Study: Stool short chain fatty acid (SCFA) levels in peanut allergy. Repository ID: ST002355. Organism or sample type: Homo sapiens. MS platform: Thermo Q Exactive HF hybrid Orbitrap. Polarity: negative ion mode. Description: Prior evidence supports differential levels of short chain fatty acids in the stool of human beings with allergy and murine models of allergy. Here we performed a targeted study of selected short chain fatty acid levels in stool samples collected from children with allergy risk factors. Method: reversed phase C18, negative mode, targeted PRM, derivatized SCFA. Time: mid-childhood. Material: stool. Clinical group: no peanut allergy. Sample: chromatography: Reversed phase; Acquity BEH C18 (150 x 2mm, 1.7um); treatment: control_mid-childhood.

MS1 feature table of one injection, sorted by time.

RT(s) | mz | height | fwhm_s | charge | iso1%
360 | 236.9362 | 6.1e3 | 7 | - | -
360 | 424.8187 | 5.8e3 | 11 | - | -
360 | 186.1129 | 5.1e3 | 14 | - | -
360 | 235.8614 | 8.9e3 | 5 | - | -
361 | 174.9146 | 1.4e4 | 3 | - | -
361 | 187.0137 | 8.8e3 | 22 | - | -
361 | 301.9346 | 6.2e3 | 12 | - | -
361 | 293.1257 | 1.2e4 | 3 | - | -
361 | 244.9853 | 6.8e3 | 15 | - | -
361 | 463.8963 | 5.3e3 | 2 | - | -
361 | 160.9142 | 8.0e3 | 3 | - | -
361 | 391.8884 | 6.2e3 | 2 | - | -
361 | 356.9242 | 8.3e3 | 16 | - | -
361 | 231.8631 | 6.6e3 | 18 | - | -
361 | 325.1844 | 6.0e3 | 2 | - | -
361 | 207.9842 | 5.4e3 | 15 | - | -
362 | 201.1127 | 6.4e3 | 6 | - | -
362 | 239.1287 | 5.1e3 | 8 | - | -
363 | 249.9187 | 6.8e3 | 39 | - | -
363 | 160.9140 | 9.0e3 | 3 | - | -
363 | 324.8589 | 5.8e3 | 3 | - | -
363 | 342.8251 | 5.2e3 | 4 | - | -
363 | 373.9054 | 5.0e3 | 2 | - | -
363 | 202.9605 | 6.6e3 | 18 | - | -
363 | 174.9965 | 1.5e4 | 4 | - | -
363 | 194.9365 | 5.2e3 | 2 | - | -
364 | 190.0140 | 8.1e3 | 8 | - | -
364 | 202.9179 | 5.3e3 | 4 | - | -
364 | 180.9297 | 9.6e3 | 4 | - | -
364 | 291.8652 | 7.4e3 | 25 | - | -
364 | 191.9295 | 6.6e3 | 4 | - | -
364 | 189.0762 | 7.7e3 | 15 | - | -
365 | 160.9143 | 8.4e3 | 2 | - | -
365 | 283.9470 | 5.7e3 | 8 | - | -
365 | 174.9139 | 1.4e4 | 5 | - | -
365 | 168.9479 | 9.8e3 | 4 | - | -
365 | 235.8611 | 9.1e3 | 6 | - | -
365 | 263.8895 | 5.9e3 | 13 | - | -
365 | 273.0982 | 6.1e3 | 13 | - | -
365 | 295.9054 | 5.5e3 | 6 | - | -
365 | 171.8310 | 5.5e3 | 2 | - | -
366 | 265.9278 | 6.5e3 | 60 | - | -
366 | 231.8711 | 5.0e3 | 2 | - | -
366 | 180.9119 | 6.4e3 | 7 | - | -
366 | 391.8972 | 5.8e3 | 6 | - | -
367 | 240.9940 | 6.7e3 | 3 | - | -
367 | 226.9005 | 5.1e3 | 7 | - | -
368 | 334.0659 | 1.1e4 | 3 | - | -
368 | 181.9312 | 5.3e3 | 11 | - | -
368 | 153.9959 | 1.0e4 | 3 | - | -
368 | 171.8310 | 8.6e3 | 3 | - | -
368 | 307.1051 | 6.9e3 | 1 | - | -
368 | 430.8610 | 5.4e3 | 4 | - | -
368 | 153.9324 | 6.0e3 | 6 | - | -
368 | 296.9483 | 5.0e3 | 10 | - | -
368 | 324.8589 | 5.6e3 | 6 | - | -
368 | 236.1039 | 5.2e3 | 5 | - | -
369 | 235.9490 | 1.8e4 | 4 | - | -
369 | 235.9904 | 9.6e3 | 6 | - | -
369 | 160.9144 | 7.4e3 | 3 | - | -
369 | 186.9386 | 6.8e3 | 55 | - | -
369 | 469.9132 | 6.2e3 | 8 | - | -
369 | 191.9309 | 5.7e3 | 7 | - | -
369 | 291.0738 | 1.7e4 | 3 | - | -
369 | 323.0999 | 1.7e4 | 3 | - | -
369 | 386.0959 | 6.1e3 | 3 | - | -
369 | 389.1238 | 1.3e4 | 3 | - | -
369 | 362.8759 | 9.6e3 | 64 | - | -
370 | 252.0990 | 1.5e4 | 3 | - | -
370 | 416.1428 | 8.6e3 | 2 | - | -
370 | 421.1347 | 6.5e3 | 2 | - | -
370 | 314.9242 | 6.0e3 | 13 | - | -
370 | 411.8552 | 5.3e3 | 8 | - | -
370 | 171.9404 | 5.2e3 | 2 | - | -
370 | 226.1104 | 5.0e3 | 6 | - | -
370 | 339.9084 | 1.2e4 | 23 | - | -
370 | 204.8924 | 5.2e3 | 10 | - | -
370 | 282.9497 | 1.0e4 | 37 | - | -
370 | 179.9020 | 7.3e3 | 61 | - | -
370 | 171.8311 | 6.7e3 | 3 | - | -
370 | 387.8761 | 5.5e3 | 3 | - | -
370 | 180.9294 | 8.6e3 | 9 | - | -
370 | 161.8932 | 5.5e3 | 8 | - | -
370 | 383.8518 | 5.4e3 | 2 | - | -
370 | 220.9236 | 5.1e3 | 3 | - | -
371 | 296.0890 | 7.7e3 | 3 | - | -
371 | 463.8963 | 6.3e3 | 25 | - | -
371 | 429.8598 | 1.1e4 | 65 | - | -
371 | 454.1586 | 5.6e3 | 2 | - | -
371 | 174.9141 | 1.5e4 | 6 | - | -
371 | 160.9139 | 7.8e3 | 3 | - | -
371 | 237.9243 | 5.9e3 | 10 | - | -
372 | 283.0647 | 1.2e4 | 31 | - | -
372 | 314.8740 | 5.5e3 | 9 | - | -
372 | 226.8998 | 5.0e3 | 3 | - | -
372 | 161.0447 | 5.0e3 | 12 | - | -
372 | 191.9311 | 7.0e3 | 8 | - | -
372 | 321.1141 | 2.3e4 | 3 | - | -
372 | 421.0106 | 1.6e4 | 2 | - | -
372 | 194.9365 | 5.4e3 | 4 | - | -
373 | 419.0128 | 2.6e4 | 2 | - | -
373 | 174.9977 | 9.9e3 | 3 | - | -
373 | 190.0140 | 8.1e3 | 5 | - | -
373 | 207.8773 | 5.1e3 | 5 | - | -
373 | 239.0535 | 1.6e4 | 9 | - | -
373 | 168.9475 | 5.7e3 | 2 | - | -
373 | 259.9095 | 5.1e3 | 3 | - | -
373 | 235.8614 | 9.9e3 | 7 | - | -
373 | 171.8310 | 7.0e3 | 4 | - | -
373 | 324.8590 | 5.6e3 | 8 | - | -
374 | 241.1022 | 1.2e4 | 3 | - | -
374 | 245.1029 | 1.0e4 | 54 | - | -
374 | 238.0832 | 9.5e3 | 2 | - | -
374 | 200.1287 | 8.8e3 | 7 | - | -
374 | 158.8922 | 5.6e3 | 28 | - | -
374 | 295.0507 | 1.2e4 | 3 | - | -
374 | 168.9478 | 1.0e4 | 3 | - | -
374 | 373.9054 | 5.1e3 | 7 | - | -
374 | 265.8510 | 1.5e4 | 61 | - | -
374 | 255.8221 | 1.2e4 | 62 | - | -
374 | 207.9756 | 8.7e3 | 64 | - | -
374 | 219.8623 | 6.9e3 | 35 | - | -
374 | 219.9309 | 5.9e3 | 3 | - | -
374 | 242.8751 | 5.6e3 | 4 | - | -
374 | 295.9055 | 5.2e3 | 4 | - | -
375 | 266.9102 | 6.5e3 | 9 | - | -
375 | 311.0822 | 6.2e3 | 2 | - | -
375 | 358.8613 | 5.4e3 | 11 | - | -
375 | 160.9145 | 9.5e3 | 4 | - | -
375 | 384.8941 | 5.7e3 | 10 | - | -
375 | 197.8075 | 5.1e3 | 4 | - | -
375 | 185.9155 | 5.0e3 | 5 | - | -
375 | 168.9231 | 6.3e3 | 32 | - | -
375 | 295.8819 | 6.2e3 | 14 | - | -
375 | 236.9362 | 6.0e3 | 4 | - | -
375 | 430.9287 | 5.2e3 | 5 | - | -
375 | 355.9566 | 1.8e4 | 3 | - | -
375 | 174.9964 | 1.6e4 | 9 | - | -
375 | 235.9904 | 1.0e4 | 10 | - | -
375 | 263.1501 | 1.0e4 | 29 | - | -
375 | 181.0158 | 9.4e3 | 9 | - | -
375 | 179.9805 | 7.1e3 | 60 | - | -
375 | 201.1127 | 7.1e3 | 40 | - | -
375 | 165.8936 | 5.6e3 | 4 | - | -
375 | 207.9841 | 5.1e3 | 8 | - | -
376 | 255.9219 | 1.4e4 | 66 | - | -
376 | 320.0638 | 1.1e4 | 3 | - | -
376 | 162.9117 | 7.4e3 | 39 | - | -
376 | 312.8851 | 6.4e3 | 6 | - | -
376 | 171.8312 | 6.1e3 | 3 | - | -
376 | 353.9589 | 2.7e4 | 3 | - | -
376 | 180.9294 | 9.0e3 | 5 | - | -
376 | 168.9195 | 6.3e3 | 3 | - | -
376 | 325.0557 | 5.8e3 | 2 | - | -
376 | 367.9069 | 5.4e3 | 3 | - | -
376 | 385.9393 | 5.2e3 | 9 | - | -
376 | 321.9039 | 1.0e4 | 38 | - | -
376 | 411.8551 | 6.4e3 | 31 | - | -
376 | 260.0717 | 5.0e3 | 3 | - | -
377 | 323.9094 | 1.1e4 | 66 | - | -
377 | 160.9139 | 7.0e3 | 2 | - | -
377 | 301.9346 | 6.0e3 | 10 | - | -
377 | 239.0924 | 5.8e3 | 20 | - | -
377 | 284.8864 | 5.6e3 | 2 | - | -
377 | 283.9470 | 5.3e3 | 8 | - | -
377 | 226.9005 | 5.1e3 | 4 | - | -
377 | 291.1101 | 2.6e4 | 4 | - | -
377 | 375.8440 | 6.4e3 | 26 | - | -
377 | 364.8781 | 6.2e3 | 17 | - | -
377 | 207.0507 | 5.7e3 | 15 | - | -
377 | 174.9140 | 1.4e4 | 4 | - | -
377 | 235.8612 | 8.8e3 | 4 | - | -
377 | 168.9479 | 6.7e3 | 2 | - | -
377 | 263.8895 | 5.5e3 | 23 | - | -
377 | 322.8932 | 5.2e3 | 6 | - | -
378 | 242.8747 | 5.8e3 | 3 | - | -
378 | 153.9323 | 5.3e3 | 5 | - | -
378 | 231.8711 | 5.0e3 | 6 | - | -
378 | 204.9562 | 5.7e3 | 15 | - | -
379 | 191.9297 | 6.4e3 | 4 | - | -
379 | 268.9209 | 5.7e3 | 4 | - | -
379 | 160.9143 | 6.3e3 | 2 | - | -
379 | 168.9479 | 6.2e3 | 2 | - | -
379 | 424.8187 | 5.9e3 | 6 | - | -
379 | 227.0534 | 5.4e3 | 6 | - | -
379 | 345.8645 | 5.1e3 | 20 | - | -
379 | 302.0784 | 9.3e3 | 3 | - | -
380 | 261.1345 | 9.5e3 | 23 | - | -
380 | 237.9243 | 5.0e3 | 5 | - | -
380 | 220.9236 | 5.8e3 | 12 | - | -
380 | 173.0448 | 5.4e3 | 2 | - | -
380 | 468.8971 | 5.2e3 | 2 | - | -
380 | 291.0737 | 1.4e4 | 3 | - | -
380 | 386.0958 | 9.1e3 | 2 | - | -
380 | 231.1236 | 6.4e3 | 30 | - | -
380 | 352.8729 | 5.9e3 | 13 | - | -
380 | 398.8869 | 5.0e3 | 3 | - | -
380 | 287.0788 | 2.2e4 | 2 | - | -
380 | 347.1371 | 7.9e3 | 4 | - | -
380 | 189.8701 | 6.2e3 | 23 | - | -
380 | 469.9134 | 5.4e3 | 10 | - | -
381 | 160.9139 | 8.0e3 | 4 | - | -
381 | 196.8846 | 6.1e3 | 37 | - | -
381 | 239.0924 | 5.6e3 | 5 | - | -
381 | 172.9818 | 5.1e3 | 4 | - | -
381 | 269.0855 | 5.0e3 | 3 | - | -
381 | 171.0192 | 5.5e3 | 8 | - | -
381 | 180.9295 | 8.9e3 | 8 | - | -
381 | 157.0861 | 7.7e3 | 59 | - | -
381 | 236.9362 | 5.2e3 | 4 | - | -
381 | 256.9206 | 5.1e3 | 2 | - | -
381 | 180.8124 | 5.1e3 | 5 | - | -
381 | 168.9481 | 7.2e3 | 4 | - | -
381 | 387.8760 | 5.5e3 | 14 | - | -
382 | 167.8359 | 2.2e4 | 59 | - | -
382 | 160.9145 | 9.1e3 | 6 | - | -
382 | 180.8122 | 6.4e3 | 22 | - | -
382 | 343.1050 | 6.2e3 | 1 | - | -
382 | 291.8652 | 6.2e3 | 9 | - | -
382 | 301.1295 | 5.3e3 | 4 | - | -
382 | 350.8586 | 5.3e3 | 9 | - | -
382 | 161.8932 | 5.3e3 | 16 | - | -
382 | 282.0733 | 7.7e3 | 2 | - | -
382 | 180.9119 | 6.8e3 | 21 | - | -
382 | 250.9156 | 5.2e3 | 3 | - | -
382 | 279.1100 | 1.3e4 | 4 | - | -
382 | 391.8972 | 5.2e3 | 21 | - | -
383 | 171.8311 | 8.7e3 | 8 | - | -
383 | 235.8615 | 9.8e3 | 6 | - | -
383 | 266.9102 | 6.8e3 | 11 | - | -
383 | 174.9141 | 1.5e4 | 5 | - | -
383 | 256.8950 | 6.2e3 | 22 | - | -
383 | 239.1287 | 5.6e3 | 19 | - | -
383 | 337.1157 | 1.7e4 | 3 | - | -
383 | 400.1113 | 5.1e3 | 2 | - | -
383 | 358.8612 | 5.1e3 | 9 | - | -
384 | 296.8904 | 1.4e4 | 64 | - | -
384 | 168.9479 | 7.3e3 | 2 | - | -
384 | 269.0855 | 6.0e3 | 11 | - | -
384 | 191.9305 | 5.5e3 | 8 | - | -
384 | 242.8748 | 5.8e3 | 9 | - | -
385 | 266.0784 | 2.4e4 | 3 | - | -
385 | 171.8312 | 8.1e3 | 4 | - | -
385 | 241.1081 | 6.1e3 | 21 | - | -
385 | 488.1527 | 9.0e3 | 2 | - | -
385 | 318.8751 | 7.2e3 | 18 | - | -
385 | 235.9899 | 9.5e3 | 5 | - | -
385 | 159.9644 | 6.1e3 | 6 | - | -
385 | 384.8940 | 5.5e3 | 4 | - | -
385 | 430.9287 | 5.0e3 | 3 | - | -
386 | 365.8893 | 9.3e3 | 13 | - | -
386 | 266.9947 | 5.3e3 | 4 | - | -
386 | 180.9303 | 7.6e3 | 3 | - | -
386 | 227.0534 | 5.4e3 | 3 | - | -
386 | 385.9393 | 5.1e3 | 2 | - | -
386 | 438.8743 | 7.2e3 | 64 | - | -
386 | 235.8633 | 6.3e3 | 2 | - | -
386 | 174.9962 | 1.5e4 | 5 | - | -
386 | 231.0873 | 6.9e3 | 16 | - | -
386 | 295.8819 | 6.3e3 | 6 | - | -
386 | 299.1138 | 6.0e3 | 25 | - | -
386 | 390.8747 | 5.9e3 | 12 | - | -
386 | 207.9839 | 5.2e3 | 3 | - | -
387 | 241.0692 | 7.2e3 | 42 | - | -
387 | 165.9298 | 5.0e3 | 3 | - | -
387 | 462.8796 | 6.6e3 | 45 | - | -
387 | 204.8924 | 5.9e3 | 13 | - | -
387 | 226.9003 | 5.1e3 | 12 | - | -
388 | 169.8328 | 1.8e4 | 59 | - | -
388 | 180.8125 | 6.0e3 | 3 | - | -
388 | 236.9362 | 5.5e3 | 17 | - | -
388 | 207.0507 | 5.9e3 | 11 | - | -
388 | 355.8555 | 5.2e3 | 9 | - | -
388 | 171.0193 | 7.8e3 | 14 | - | -
388 | 190.0140 | 6.4e3 | 2 | - | -
388 | 273.0982 | 5.0e3 | 4 | - | -
388 | 226.1103 | 5.0e3 | 4 | - | -
389 | 174.9139 | 1.6e4 | 4 | - | -
389 | 292.0578 | 1.0e4 | 2 | - | -
389 | 160.9143 | 9.5e3 | 1 | - | -
389 | 192.0661 | 5.7e3 | 9 | - | -
389 | 384.8630 | 5.1e3 | 3 | - | -
389 | 202.9179 | 5.1e3 | 27 | - | -
390 | 160.9140 | 7.3e3 | 1 | - | -
390 | 165.8936 | 5.8e3 | 12 | - | -
390 | 264.0628 | 2.1e4 | 4 | - | -
390 | 257.1031 | 2.0e4 | 27 | - | -
390 | 286.9123 | 6.0e3 | 6 | - | -
390 | 422.1323 | 5.7e3 | 2 | - | -
390 | 301.9345 | 5.6e3 | 9 | - | -
391 | 180.8122 | 6.7e3 | 5 | - | -
391 | 196.8942 | 5.7e3 | 31 | - | -
391 | 199.0019 | 5.0e3 | 13 | - | -
391 | 468.8971 | 6.5e3 | 12 | - | -
391 | 231.8631 | 5.3e3 | 6 | - | -
391 | 191.9297 | 5.5e3 | 6 | - | -
391 | 171.8309 | 5.3e3 | 2 | - | -
391 | 168.9481 | 7.2e3 | 6 | - | -
392 | 180.9297 | 8.9e3 | 4 | - | -
393 | 239.0924 | 5.2e3 | 3 | - | -
393 | 312.8852 | 5.1e3 | 6 | - | -
393 | 324.8590 | 5.7e3 | 2 | - | -
393 | 235.8617 | 9.0e3 | 4 | - | -
393 | 171.8313 | 7.1e3 | 2 | - | -
393 | 298.8875 | 9.3e3 | 52 | - | -
393 | 168.9480 | 6.2e3 | 2 | - | -
393 | 193.0501 | 5.5e3 | 6 | - | -
393 | 237.9243 | 5.2e3 | 22 | - | -
394 | 291.1101 | 2.2e4 | 4 | - | -
394 | 174.9133 | 1.4e4 | 2 | - | -
394 | 190.0140 | 8.9e3 | 4 | - | -
394 | 185.9155 | 6.1e3 | 25 | - | -
394 | 329.8388 | 5.1e3 | 1 | - | -
394 | 206.0568 | 2.5e4 | 3 | - | -
394 | 266.0784 | 1.6e4 | 4 | - | -
394 | 168.8355 | 6.5e3 | 49 | - | -
394 | 242.8747 | 5.8e3 | 2 | - | -
394 | 239.1288 | 5.7e3 | 10 | - | -
394 | 398.8870 | 5.5e3 | 3 | - | -
394 | 354.1059 | 5.0e3 | 2 | - | -
394 | 174.0846 | 6.7e3 | 2 | - | -
394 | 171.8311 | 7.1e3 | 1 | - | -
394 | 207.9843 | 5.2e3 | 10 | - | -
394 | 271.0648 | 5.0e3 | 3 | - | -
395 | 191.9310 | 6.5e3 | 6 | - | -
395 | 162.9117 | 7.1e3 | 17 | - | -
395 | 318.8751 | 6.4e3 | 23 | - | -
395 | 168.9231 | 5.8e3 | 6 | - | -
395 | 180.8125 | 5.7e3 | 3 | - | -
395 | 216.8984 | 8.0e3 | 43 | - | -
395 | 322.8932 | 5.8e3 | 7 | - | -
395 | 350.8586 | 5.6e3 | 4 | - | -
395 | 291.8652 | 5.3e3 | 8 | - | -
395 | 243.0873 | 5.1e3 | 10 | - | -
396 | 385.9393 | 5.0e3 | 8 | - | -
396 | 278.0783 | 8.0e3 | 3 | - | -
396 | 160.9140 | 7.7e3 | 1 | - | -
396 | 387.8760 | 6.1e3 | 15 | - | -
396 | 288.9149 | 5.0e3 | 5 | - | -
396 | 250.0833 | 7.3e3 | 4 | - | -
396 | 358.8612 | 5.7e3 | 11 | - | -
396 | 207.8774 | 5.3e3 | 10 | - | -
396 | 204.9562 | 5.0e3 | 12 | - | -
397 | 168.9481 | 8.1e3 | 12 | - | -
397 | 343.8938 | 8.0e3 | 58 | - | -
397 | 430.9287 | 5.1e3 | 12 | - | -
397 | 231.8631 | 5.1e3 | 3 | - | -
397 | 180.9119 | 5.9e3 | 8 | - | -
397 | 424.1155 | 2.1e4 | 3 | 1 | 24
397 | 180.9295 | 9.6e3 | 9 | - | -
397 | 200.1287 | 5.8e3 | 6 | - | -
397 | 168.9194 | 5.3e3 | 21 | - | -
397 | 417.9254 | 6.2e3 | 31 | - | -
398 | 171.8312 | 8.3e3 | 4 | - | -
398 | 160.9144 | 7.5e3 | 3 | - | -
398 | 314.8740 | 6.1e3 | 22 | - | -
398 | 345.9020 | 5.6e3 | 11 | - | -
398 | 390.8747 | 6.1e3 | 16 | - | -
398 | 238.0831 | 5.8e3 | 2 | - | -
398 | 314.9242 | 5.0e3 | 7 | - | -
399 | 454.1584 | 8.7e3 | 3 | - | -
399 | 189.0762 | 6.3e3 | 6 | - | -
399 | 226.9001 | 5.4e3 | 10 | - | -
399 | 291.8653 | 6.1e3 | 9 | - | -
399 | 271.1190 | 7.4e3 | 58 | - | -
399 | 171.8313 | 7.8e3 | 6 | - | -
399 | 160.9140 | 6.6e3 | 2 | - | -
399 | 173.1176 | 6.5e3 | 12 | - | -
399 | 295.8819 | 6.3e3 | 22 | - | -
399 | 283.9471 | 5.0e3 | 9 | - | -
400 | 280.0941 | 9.6e3 | 3 | - | -
400 | 235.8613 | 9.5e3 | 16 | - | -
400 | 306.9378 | 5.0e3 | 1 | - | -
400 | 299.1142 | 7.0e3 | 10 | - | -
400 | 195.9675 | 5.8e3 | 4 | - | -
400 | 463.8964 | 5.0e3 | 9 | - | -
400 | 309.9636 | 9.6e3 | 3 | - | -
400 | 211.0459 | 8.7e3 | 3 | - | -
401 | 156.0658 | 5.1e3 | 3 | - | -
402 | 266.1148 | 2.3e4 | 4 | - | -
402 | 243.1237 | 1.8e4 | 65 | - | -
402 | 188.1003 | 1.5e4 | 25 | - | -
402 | 218.9340 | 7.6e3 | 63 | - | -
402 | 335.8966 | 5.5e3 | 5 | - | -
402 | 160.9145 | 7.7e3 | 4 | - | -
402 | 283.9471 | 5.6e3 | 5 | - | -
402 | 286.9123 | 5.0e3 | 6 | - | -
403 | 422.2083 | 2.3e4 | 2 | - | -
403 | 385.2236 | 1.3e4 | 3 | - | -
403 | 448.2193 | 1.2e4 | 3 | - | -
403 | 234.0520 | 5.9e3 | 2 | - | -
403 | 204.9562 | 5.0e3 | 5 | - | -
403 | 424.2053 | 7.9e3 | 2 | - | -
403 | 180.9305 | 6.2e3 | 1 | - | -
403 | 202.9605 | 6.1e3 | 16 | - | -
403 | 207.9836 | 5.0e3 | 2 | - | -
403 | 296.0889 | 7.1e3 | 2 | - | -
403 | 259.9095 | 5.5e3 | 9 | - | -
403 | 273.1346 | 5.4e3 | 5 | - | -
403 | 263.8895 | 5.2e3 | 9 | - | -
